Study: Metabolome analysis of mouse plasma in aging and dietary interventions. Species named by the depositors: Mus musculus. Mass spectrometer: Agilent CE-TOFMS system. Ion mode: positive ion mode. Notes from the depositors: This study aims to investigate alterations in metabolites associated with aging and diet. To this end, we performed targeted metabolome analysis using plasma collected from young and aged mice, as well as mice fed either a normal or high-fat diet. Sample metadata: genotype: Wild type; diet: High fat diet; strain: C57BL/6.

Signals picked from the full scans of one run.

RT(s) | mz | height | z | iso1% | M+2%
30 | 267.235 | 2.3e3 | - | - | -
31 | 66.596 | 4.4e3 | - | - | -
31 | 51.106 | 2.4e3 | - | - | -
33 | 165.002 | 3.8e3 | - | - | -
33 | 68.997 | 5.1e3 | - | - | -
34 | 97.171 | 6.7e3 | - | - | -
34 | 66.983 | 3.0e3 | - | - | -
35 | 165.063 | 5.4e3 | - | - | -
35 | 297.245 | 2.5e3 | - | - | -
36 | 107.069 | 3.9e3 | - | - | -
37 | 68.025 | 3.9e3 | - | - | -
37 | 66.945 | 3.2e3 | - | - | -
39 | 116.986 | 4.2e3 | - | - | -
39 | 117.010 | 2.6e3 | - | - | -
39 | 251.079 | 2.5e3 | - | - | -
39 | 201.112 | 2.5e3 | - | - | -
39 | 64.951 | 2.3e3 | - | - | -
40 | 377.323 | 2.9e3 | - | - | -
42 | 311.254 | 4.8e3 | - | - | -
42 | 68.073 | 2.7e3 | - | - | -
42 | 267.228 | 2.2e3 | - | - | -
43 | 129.029 | 8.4e3 | - | - | -
43 | 153.031 | 5.7e3 | - | - | -
43 | 66.710 | 4.1e3 | - | - | -
44 | 425.219 | 6.6e3 | - | - | -
44 | 197.224 | 2.6e3 | - | - | -
44 | 385.298 | 2.2e3 | - | - | -
45 | 66.446 | 5.7e3 | - | - | -
46 | 67.479 | 2.3e3 | - | - | -
46 | 201.117 | 2.2e3 | - | - | -
48 | 66.230 | 8.0e3 | - | - | -
49 | 117.009 | 2.5e3 | - | - | -
49 | 129.033 | 8.1e3 | - | - | -
50 | 68.023 | 4.0e3 | - | - | -
50 | 67.002 | 3.0e3 | - | - | -
50 | 83.149 | 2.5e3 | - | - | -
51 | 69.000 | 4.6e3 | - | - | -
51 | 67.209 | 3.1e3 | - | - | -
52 | 267.228 | 2.5e3 | - | - | -
53 | 66.029 | 8.4e3 | - | - | -
53 | 66.254 | 7.4e3 | - | - | -
54 | 129.029 | 8.2e3 | - | - | -
54 | 153.036 | 5.5e3 | - | - | -
54 | 64.951 | 2.3e3 | - | - | -
56 | 68.997 | 6.0e3 | - | - | -
56 | 297.239 | 3.0e3 | - | - | -
57 | 107.073 | 3.2e3 | - | - | -
57 | 87.079 | 2.5e3 | - | - | -
58 | 64.985 | 2.5e3 | - | - | -
59 | 162.996 | 3.6e3 | - | - | -
60 | 66.587 | 4.8e3 | - | - | -
60 | 66.564 | 4.8e3 | - | - | -
60 | 66.823 | 3.8e3 | - | - | -
60 | 87.077 | 2.3e3 | - | - | -
61 | 129.033 | 8.2e3 | - | - | -
61 | 67.289 | 2.7e3 | - | - | -
62 | 107.069 | 4.2e3 | - | - | -
63 | 67.238 | 2.7e3 | - | - | -
63 | 66.277 | 7.0e3 | - | - | -
63 | 67.026 | 3.3e3 | - | - | -
63 | 67.257 | 2.7e3 | - | - | -
64 | 66.719 | 4.0e3 | - | - | -
64 | 67.418 | 2.5e3 | - | - | -
65 | 100.076 | 3.3e3 | - | - | -
65 | 64.981 | 2.7e3 | - | - | -
65 | 67.399 | 2.4e3 | - | - | -
66 | 385.298 | 2.4e3 | - | - | -
66 | 64.019 | 2.3e3 | - | - | -
67 | 66.512 | 5.3e3 | - | - | -
67 | 425.213 | 6.5e3 | - | - | -
68 | 66.766 | 3.6e3 | - | - | -
68 | 84.077 | 2.2e3 | - | - | -
69 | 66.024 | 8.7e3 | - | - | -
69 | 67.503 | 2.3e3 | - | - | -
70 | 201.112 | 2.3e3 | - | - | -
71 | 165.002 | 3.8e3 | - | - | -
72 | 129.029 | 8.0e3 | - | - | -
72 | 153.031 | 6.7e3 | - | - | -
72 | 192.987 | 2.7e3 | - | - | -
73 | 66.860 | 3.5e3 | - | - | -
73 | 297.246 | 2.5e3 | - | - | -
74 | 66.446 | 5.7e3 | - | - | -
74 | 385.291 | 2.5e3 | - | - | -
74 | 67.418 | 2.4e3 | - | - | -
75 | 107.073 | 3.5e3 | - | - | -
75 | 162.996 | 3.1e3 | - | - | -
75 | 67.323 | 2.5e3 | - | - | -
75 | 203.078 | 2.3e3 | - | - | -
75 | 84.961 | 2.3e3 | - | - | -
76 | 197.224 | 2.5e3 | - | - | -
77 | 66.024 | 8.8e3 | - | - | -
77 | 66.343 | 6.3e3 | - | - | -
78 | 64.017 | 2.8e3 | - | - | -
78 | 251.073 | 2.6e3 | - | - | -
79 | 135.024 | 2.8e3 | - | - | -
79 | 267.228 | 2.3e3 | - | - | -
80 | 66.408 | 5.7e3 | - | - | -
80 | 66.964 | 3.1e3 | - | - | -
80 | 67.266 | 2.7e3 | - | - | -
81 | 425.220 | 6.7e3 | - | - | -
81 | 66.842 | 3.4e3 | - | - | -
81 | 66.601 | 4.6e3 | - | - | -
83 | 64.020 | 2.8e3 | - | - | -
83 | 129.033 | 8.9e3 | - | - | -
83 | 67.238 | 3.0e3 | - | - | -
83 | 68.076 | 2.5e3 | - | - | -
84 | 122.059 | 2.3e3 | - | - | -
85 | 153.035 | 6.2e3 | - | - | -
85 | 162.991 | 3.8e3 | - | - | -
85 | 135.028 | 3.1e3 | - | - | -
87 | 129.029 | 8.4e3 | - | - | -
87 | 297.239 | 2.9e3 | - | - | -
88 | 182.033 | 3.1e3 | - | - | -
88 | 267.235 | 2.2e3 | - | - | -
89 | 162.996 | 2.8e3 | - | - | -
89 | 457.353 | 3.0e3 | - | - | -
89 | 68.076 | 2.6e3 | - | - | -
89 | 67.418 | 2.3e3 | - | - | -
90 | 66.493 | 5.0e3 | - | - | -
92 | 67.181 | 3.1e3 | - | - | -
92 | 84.963 | 2.4e3 | - | - | -
93 | 66.343 | 6.2e3 | - | - | -
93 | 66.747 | 3.9e3 | - | - | -
94 | 107.069 | 4.5e3 | - | - | -
94 | 197.229 | 2.3e3 | - | - | -
95 | 66.024 | 8.8e3 | - | - | -
96 | 67.399 | 2.3e3 | - | - | -
97 | 67.446 | 2.4e3 | - | - | -
97 | 51.105 | 2.4e3 | - | - | -
98 | 66.230 | 8.0e3 | - | - | -
98 | 67.026 | 3.2e3 | - | - | -
99 | 135.024 | 3.4e3 | - | - | -
99 | 64.022 | 2.7e3 | - | - | -
99 | 117.007 | 2.5e3 | - | - | -
99 | 162.991 | 3.5e3 | - | - | -
99 | 164.991 | 3.1e3 | - | - | -
99 | 267.228 | 2.5e3 | - | - | -
99 | 197.224 | 2.3e3 | - | - | -
101 | 165.021 | 2.5e3 | - | - | -
104 | 66.733 | 4.1e3 | - | - | -
104 | 385.291 | 2.6e3 | - | - | -
105 | 153.036 | 6.5e3 | - | - | -
105 | 68.017 | 4.0e3 | - | - | -
105 | 64.933 | 2.3e3 | - | - | -
105 | 67.210 | 2.8e3 | - | - | -
106 | 67.456 | 2.2e3 | - | - | -
107 | 165.063 | 6.1e3 | - | - | -
107 | 85.027 | 5.3e3 | - | - | -
107 | 162.996 | 3.5e3 | - | - | -
107 | 135.028 | 3.3e3 | - | - | -
108 | 425.213 | 6.6e3 | - | - | -
109 | 68.072 | 2.7e3 | - | - | -
109 | 182.038 | 2.6e3 | - | - | -
111 | 51.106 | 2.5e3 | - | - | -
111 | 385.291 | 2.6e3 | - | - | -
112 | 64.019 | 2.6e3 | - | - | -
113 | 457.353 | 3.1e3 | - | - | -
113 | 135.024 | 2.9e3 | - | - | -
114 | 107.073 | 3.7e3 | - | - | -
115 | 251.073 | 2.6e3 | - | - | -
117 | 116.986 | 4.3e3 | - | - | -
117 | 164.984 | 2.9e3 | - | - | -
117 | 117.010 | 2.6e3 | - | - | -
117 | 84.077 | 2.2e3 | - | - | -
117 | 66.024 | 8.7e3 | - | - | -
117 | 297.245 | 2.7e3 | - | - | -
118 | 67.399 | 2.4e3 | - | - | -
119 | 87.081 | 3.0e3 | - | - | -
121 | 153.035 | 6.2e3 | - | - | -
121 | 165.063 | 5.7e3 | - | - | -
121 | 68.072 | 2.7e3 | - | - | -
122 | 162.996 | 3.4e3 | - | - | -
122 | 83.149 | 2.7e3 | - | - | -
122 | 67.446 | 2.3e3 | - | - | -
123 | 68.018 | 4.3e3 | - | - | -
124 | 369.301 | 4.7e3 | - | - | -
126 | 66.338 | 6.8e3 | - | - | -
127 | 153.031 | 6.4e3 | - | - | -
127 | 66.644 | 4.4e3 | - | - | -
127 | 68.022 | 4.3e3 | - | - | -
127 | 135.028 | 2.9e3 | - | - | -
127 | 66.728 | 4.0e3 | - | - | -
127 | 162.991 | 3.7e3 | - | - | -
127 | 297.239 | 2.9e3 | - | - | -
128 | 129.033 | 8.3e3 | - | - | -
129 | 107.069 | 3.7e3 | - | - | -
130 | 51.106 | 2.4e3 | - | - | -
131 | 67.332 | 2.6e3 | - | - | -
132 | 68.998 | 5.7e3 | - | - | -
132 | 67.304 | 2.6e3 | - | - | -
133 | 66.024 | 9.1e3 | - | - | -
133 | 165.003 | 3.4e3 | - | - | -
133 | 162.991 | 3.4e3 | - | - | -
133 | 135.024 | 3.1e3 | - | - | -
134 | 84.962 | 2.6e3 | - | - | -
134 | 67.522 | 2.2e3 | - | - | -
135 | 65.996 | 8.8e3 | - | - | -
135 | 64.017 | 3.0e3 | - | - | -
135 | 267.228 | 2.8e3 | - | - | -
135 | 201.112 | 2.4e3 | - | - | -
137 | 107.069 | 3.4e3 | - | - | -
137 | 67.171 | 3.3e3 | - | - | -
139 | 66.230 | 8.2e3 | - | - | -
139 | 66.254 | 7.7e3 | - | - | -
139 | 67.002 | 3.2e3 | - | - | -
139 | 425.213 | 6.7e3 | - | - | -
139 | 67.025 | 3.2e3 | - | - | -
140 | 129.029 | 8.3e3 | - | - | -
140 | 116.986 | 4.0e3 | - | - | -
141 | 117.010 | 2.4e3 | - | - | -
141 | 197.229 | 2.2e3 | - | - | -
142 | 93.054 | 5.2e3 | - | - | -
143 | 67.550 | 2.4e3 | - | - | -
143 | 93.092 | 4.8e3 | - | - | -
145 | 97.172 | 4.9e3 | - | - | -
145 | 66.931 | 3.3e3 | - | - | -
145 | 97.202 | 3.0e3 | - | - | -
145 | 84.077 | 2.2e3 | - | - | -
145 | 93.088 | 4.2e3 | - | - | -
146 | 425.219 | 6.7e3 | - | - | -
147 | 67.162 | 4.2e3 | - | - | -
147 | 162.995 | 3.5e3 | - | - | -
147 | 66.029 | 8.8e3 | - | - | -
147 | 66.278 | 7.8e3 | - | - | -
148 | 65.977 | 9.0e3 | - | - | -
148 | 93.092 | 5.0e3 | - | - | -
148 | 385.291 | 2.7e3 | - | - | -
150 | 201.111 | 2.2e3 | - | - | -
151 | 68.072 | 2.6e3 | - | - | -
151 | 297.245 | 2.6e3 | - | - | -
152 | 68.020 | 4.3e3 | - | - | -
153 | 67.209 | 3.0e3 | - | - | -
154 | 165.063 | 6.4e3 | - | - | -
154 | 93.054 | 5.6e3 | - | - | -
154 | 267.228 | 2.3e3 | - | - | -
155 | 66.024 | 8.9e3 | - | - | -
156 | 66.230 | 8.3e3 | - | - | -
157 | 66.775 | 3.9e3 | - | - | -
157 | 297.238 | 2.7e3 | - | - | -
158 | 59.050 | 2.6e3 | - | - | -
159 | 182.033 | 3.1e3 | - | - | -
160 | 66.860 | 3.5e3 | - | - | -
160 | 68.071 | 3.0e3 | - | - | -
160 | 385.291 | 2.7e3 | - | - | -
160 | 267.235 | 2.4e3 | - | - | -
160 | 67.333 | 2.3e3 | - | - | -
161 | 162.991 | 3.5e3 | - | - | -
162 | 165.021 | 2.6e3 | - | - | -
162 | 122.059 | 2.3e3 | - | - | -
163 | 153.035 | 7.0e3 | - | - | -
163 | 67.375 | 2.4e3 | - | - | -
164 | 83.149 | 2.6e3 | - | - | -
164 | 67.309 | 2.6e3 | - | - | -
164 | 101.009 | 2.5e3 | - | - | -
165 | 182.038 | 2.6e3 | - | - | -
165 | 64.821 | 2.3e3 | - | - | -
166 | 66.521 | 5.1e3 | - | - | -
166 | 67.138 | 4.1e3 | - | - | -
167 | 117.010 | 2.3e3 | - | - | -
168 | 69.000 | 5.0e3 | - | - | -
168 | 68.021 | 4.3e3 | - | - | -
169 | 116.986 | 3.8e3 | - | - | -
169 | 87.080 | 2.7e3 | - | - | -
170 | 129.033 | 8.2e3 | - | - | -
170 | 64.961 | 2.6e3 | - | - | -
171 | 68.997 | 5.5e3 | - | - | -
171 | 66.550 | 4.7e3 | - | - | -
171 | 66.931 | 3.1e3 | - | - | -
172 | 68.017 | 4.3e3 | - | - | -
173 | 135.028 | 3.0e3 | - | - | -
174 | 101.013 | 2.3e3 | - | - | -
175 | 67.162 | 3.3e3 | - | - | -
177 | 83.149 | 2.5e3 | - | - | -
177 | 267.228 | 2.4e3 | - | - | -
177 | 116.986 | 4.2e3 | - | - | -
177 | 107.072 | 3.8e3 | - | - | -
177 | 117.010 | 2.7e3 | - | - | -
178 | 116.996 | 4.7e3 | - | - | -
178 | 66.856 | 3.4e3 | - | - | -
178 | 67.200 | 3.1e3 | - | - | -
179 | 165.013 | 2.6e3 | - | - | -
179 | 84.963 | 2.2e3 | - | - | -
179 | 66.681 | 4.0e3 | - | - | -
179 | 162.995 | 3.6e3 | - | - | -
179 | 164.991 | 3.1e3 | - | - | -
179 | 67.238 | 2.6e3 | - | - | -
179 | 165.021 | 2.6e3 | - | - | -
179 | 84.959 | 2.4e3 | - | - | -
181 | 67.266 | 2.8e3 | - | - | -
182 | 66.540 | 5.0e3 | - | - | -
182 | 125.039 | 2.8e3 | - | - | -
183 | 67.465 | 2.4e3 | - | - | -
185 | 66.029 | 8.6e3 | - | - | -
185 | 153.035 | 6.6e3 | - | - | -
185 | 68.016 | 4.2e3 | - | - | -
186 | 457.353 | 2.9e3 | - | - | -
186 | 267.234 | 2.2e3 | - | - | -
189 | 107.069 | 4.0e3 | - | - | -
189 | 68.072 | 2.7e3 | - | - | -
189 | 66.761 | 4.0e3 | - | - | -
189 | 107.072 | 3.9e3 | - | - | -
189 | 197.224 | 2.3e3 | - | - | -
190 | 385.291 | 2.8e3 | - | - | -
191 | 164.985 | 2.7e3 | - | - | -
191 | 101.009 | 2.3e3 | - | - | -
194 | 137.032 | 2.3e3 | - | - | -
195 | 93.053 | 5.4e3 | - | - | -
195 | 125.039 | 2.9e3 | - | - | -
196 | 68.998 | 5.3e3 | - | - | -
197 | 153.035 | 6.2e3 | - | - | -
197 | 93.090 | 5.3e3 | - | - | -
197 | 68.022 | 3.8e3 | - | - | -
197 | 84.963 | 2.3e3 | - | - | -
197 | 135.028 | 3.0e3 | - | - | -
197 | 297.239 | 2.8e3 | - | - | -
199 | 65.996 | 8.6e3 | - | - | -
199 | 197.229 | 2.3e3 | - | - | -
201 | 162.991 | 3.9e3 | - | - | -
202 | 129.029 | 8.5e3 | - | - | -
202 | 425.219 | 7.2e3 | - | - | -
202 | 66.653 | 4.2e3 | - | - | -
202 | 97.212 | 2.5e3 | - | - | -
203 | 66.014 | 8.3e3 | - | - | -
203 | 107.069 | 3.8e3 | - | - | -
204 | 297.245 | 2.6e3 | - | - | -
204 | 165.014 | 2.6e3 | - | - | -
204 | 267.234 | 2.3e3 | - | - | -
205 | 153.031 | 6.5e3 | - | - | -
205 | 116.986 | 4.4e3 | - | - | -
205 | 66.884 | 3.4e3 | - | - | -
207 | 68.071 | 2.6e3 | - | - | -
209 | 107.073 | 3.7e3 | - | - | -
209 | 87.079 | 2.7e3 | - | - | -
209 | 83.149 | 2.6e3 | - | - | -
211 | 135.028 | 2.8e3 | - | - | -
211 | 164.984 | 2.6e3 | - | - | -
211 | 67.233 | 2.8e3 | - | - | -
212 | 162.995 | 3.2e3 | - | - | -
212 | 66.973 | 3.1e3 | - | - | -
212 | 67.276 | 2.7e3 | - | - | -
213 | 116.996 | 4.3e3 | - | - | -
213 | 64.017 | 3.3e3 | - | - | -
214 | 153.031 | 6.6e3 | - | - | -
214 | 67.418 | 2.4e3 | - | - | -
215 | 66.371 | 6.0e3 | - | - | -
216 | 457.353 | 2.9e3 | - | - | -
217 | 66.253 | 7.6e3 | - | - | -
217 | 153.035 | 6.1e3 | - | - | -
217 | 84.962 | 2.4e3 | - | - | -
218 | 165.063 | 6.6e3 | - | - | -
218 | 66.794 | 3.8e3 | - | - | -
218 | 64.020 | 2.7e3 | - | - | -
218 | 164.991 | 2.6e3 | - | - | -
218 | 64.895 | 2.4e3 | - | - | -
218 | 165.021 | 2.2e3 | - | - | -
219 | 162.991 | 3.6e3 | - | - | -
219 | 151.094 | 4.7e3 | - | - | -
220 | 68.022 | 3.8e3 | - | - | -
221 | 67.026 | 3.0e3 | - | - | -
221 | 251.073 | 2.8e3 | - | - | -
222 | 355.281 | 6.7e3 | - | - | -
222 | 66.620 | 4.6e3 | - | - | -
223 | 69.000 | 4.8e3 | - | - | -
223 | 116.996 | 4.2e3 | - | - | -
225 | 67.266 | 2.7e3 | - | - | -
225 | 425.213 | 6.0e3 | - | - | -
226 | 66.954 | 3.2e3 | - | - | -
227 | 66.347 | 6.4e3 | - | - | -
227 | 51.105 | 2.5e3 | - | - | -
227 | 64.849 | 2.2e3 | - | - | -
228 | 425.220 | 6.4e3 | - | - | -
229 | 153.031 | 6.4e3 | - | - | -
229 | 297.239 | 3.1e3 | - | - | -
229 | 68.072 | 2.7e3 | - | - | -
229 | 162.996 | 3.1e3 | - | - | -
230 | 66.479 | 5.1e3 | - | - | -
231 | 68.017 | 3.9e3 | - | - | -
231 | 66.804 | 3.6e3 | - | - | -
231 | 197.229 | 2.5e3 | - | - | -
231 | 67.026 | 3.3e3 | - | - | -
232 | 66.950 | 3.3e3 | - | - | -
232 | 67.323 | 2.5e3 | - | - | -
233 | 116.986 | 4.4e3 | - | - | -
233 | 66.775 | 3.8e3 | - | - | -
235 | 66.644 | 4.3e3 | - | - | -
235 | 165.059 | 6.1e3 | - | - | -
235 | 68.997 | 5.4e3 | - | - | -
235 | 97.203 | 2.6e3 | - | - | -
236 | 97.171 | 3.7e3 | - | - | -
236 | 297.245 | 2.6e3 | - | - | -
237 | 83.149 | 2.6e3 | - | - | -
237 | 311.254 | 4.9e3 | - | - | -
237 | 165.014 | 2.9e3 | - | - | -
238 | 68.022 | 4.0e3 | - | - | -
238 | 135.028 | 3.6e3 | - | - | -
239 | 153.035 | 7.1e3 | - | - | -
239 | 129.033 | 7.5e3 | - | - | -
241 | 68.070 | 2.6e3 | - | - | -
241 | 297.239 | 2.7e3 | - | - | -
242 | 66.315 | 6.6e3 | - | - | -
